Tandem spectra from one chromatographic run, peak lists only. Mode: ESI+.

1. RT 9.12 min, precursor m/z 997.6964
60-100%: 821.5153, 909.6061
25-60%: 822.5222, 910.6102, 891.5972, 997.6941, 803.5043, 892.5972
5-25%: 597.3735, 911.6154, 669.3990, 733.4266, 804.5124, 823.5263, 335.2181, 791.5116, 779.5008, 721.4299

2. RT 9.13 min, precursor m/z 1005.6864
60-100%: 1005.6927, 699.4775
25-60%: 845.5770, 700.4831, 685.4651, 683.4883
5-25%: 859.5959, 501.3570, 686.4655, 846.5876, 811.5720, 333.2018, 843.5746, 827.5639, 812.5788, 715.4577, 972.6876, 860.5975

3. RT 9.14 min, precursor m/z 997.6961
60-100%: 909.6080, 821.5185
25-60%: 910.6124, 997.6937, 335.2189, 891.5969, 669.3997, 597.3739, 757.4879, 822.5229, 725.4951, 739.4757, 892.6052, 645.3989, 797.5209, 780.5127
5-25%: 740.4797, 317.2090

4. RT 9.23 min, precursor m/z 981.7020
60-100%: 893.6140
25-60%: 894.6182, 875.5964, 981.6967, 741.4937, 805.5236
5-25%: 781.5232, 806.5270, 335.2173, 876.6058, 895.6161, 963.6951, 669.4684, 723.4833, 724.4886, 742.4962, 753.4945, 764.5137

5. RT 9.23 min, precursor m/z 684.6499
60-100%: 282.2780
25-60%: 264.2665, 300.2892, 666.6403
5-25%: 265.2521, 283.2794, 667.6405, 301.2926, 648.6267, 252.2703, 384.3814, 318.2958, 270.2784, 649.6298, 266.2549

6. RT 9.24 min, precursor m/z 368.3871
60-100%: 368.3865
5-25%: 366.3699, 326.3408, 312.3185, 256.2655, 254.2915, 313.3265, 151.1483, 123.1174, 296.2933, 123.0787, 242.2862, 130.1563, 173.1323
0-5%: 124.1166, 328.2153, 200.2042, 175.0835

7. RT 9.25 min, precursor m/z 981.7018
60-100%: 893.6114, 981.7015
25-60%: 894.6192, 741.4910, 781.5236, 875.6024, 780.5872, 669.4644, 711.4811, 723.4795, 742.4967
5-25%: 963.6913, 876.6045, 589.3659, 335.2154, 581.3815, 805.5198, 852.6077

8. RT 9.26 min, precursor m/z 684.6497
60-100%: 282.2769
25-60%: 300.2890, 264.2673, 666.6362
5-25%: 283.2804, 265.2519, 252.2692, 648.6263, 667.6440, 270.2784, 318.2980, 649.6314
0-5%: 384.3850, 301.2908

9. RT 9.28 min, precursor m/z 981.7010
60-100%: 893.6130, 853.5806, 981.7002, 765.4946, 894.6141
25-60%: 741.4926, 835.5695, 854.5886, 766.4975, 875.6045, 669.4675
5-25%: 836.5749, 742.4940, 781.5205, 753.4985, 541.3450, 701.4614, 335.2195

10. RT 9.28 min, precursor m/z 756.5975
60-100%: 276.2686
25-60%: 277.2737
5-25%: 300.2877, 558.5250, 294.2782, 559.5229, 396.3427, 259.2401, 147.1160, 260.2443, 184.0750, 378.3400, 397.3516, 576.5508
0-5%: 135.1211, 265.2587, 433.3111, 107.0853

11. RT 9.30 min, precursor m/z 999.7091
60-100%: 911.6199
25-60%: 912.6242, 999.7169, 823.5272, 335.2167, 893.6071, 657.4041, 277.2126, 739.4739, 997.7014
5-25%: 709.4827, 909.5975, 824.5352, 711.4760, 710.4738, 809.5224, 757.4853, 669.3973

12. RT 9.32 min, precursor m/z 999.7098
60-100%: 911.6223
25-60%: 912.6271, 823.5337, 999.7123, 824.5407, 893.6161
5-25%: 669.3986, 894.6166, 335.2175, 739.4788, 627.3847, 913.6343, 757.4822, 639.3889, 657.3932, 740.4772, 758.4909, 445.2562

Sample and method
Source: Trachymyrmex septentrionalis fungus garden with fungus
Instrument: maXis
Extract: dichloromethane-methanol 2:1
Strain: JKS1884
Material: fungus garden
Method: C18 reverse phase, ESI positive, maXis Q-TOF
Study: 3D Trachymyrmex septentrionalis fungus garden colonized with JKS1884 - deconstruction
